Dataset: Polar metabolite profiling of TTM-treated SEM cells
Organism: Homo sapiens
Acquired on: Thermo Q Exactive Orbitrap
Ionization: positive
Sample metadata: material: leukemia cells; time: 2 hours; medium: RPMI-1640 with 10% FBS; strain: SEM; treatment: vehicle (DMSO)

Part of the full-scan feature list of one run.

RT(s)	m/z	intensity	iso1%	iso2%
431	207.125	1.4e5	-	-
431	367.006	1.4e5	-	-
431	174.053	1.3e5	-	-
431	512.417	1.2e5	-	-
432	116.074	8.6e5	-	-
432	786.166	2.4e5	-	-
433	178.160	3.9e5	-	-
433	263.070	1.8e5	-	-
433	150.998	1.6e5	-	-
433	173.064	1.3e5	-	-
433	227.075	1.2e5	-	-
433	115.087	1.0e5	-	-
433	101.060	9.5e4	-	-
433	209.004	9.2e4	-	-
434	261.072	2.2e5	-	-
434	131.118	1.9e5	-	-
434	294.055	1.7e5	-	-
434	317.087	1.4e5	-	-
434	128.144	1.2e5	-	-
434	116.144	1.2e5	-	-
434	150.067	1.2e5	-	-
434	169.170	1.1e5	-	-
436	130.159	8.8e5	-	-
436	202.083	2.2e5	-	-
436	196.072	1.5e5	-	-
436	106.087	1.3e5	-	-
437	342.082	1.3e5	-	-
437	118.050	1.3e5	-	-
437	224.056	1.1e5	-	-
438	247.167	1.6e5	-	-
439	159.158	4.9e5	-	-
439	189.124	1.7e5	-	-
439	193.061	1.1e5	-	-
440	143.155	8.7e5	-	-
440	113.035	4.6e5	-	-
440	276.999	3.0e5	-	-
440	163.006	2.8e5	-	-
440	210.101	1.9e5	-	-
440	100.076	1.7e5	-	-
440	420.151	1.5e5	-	-
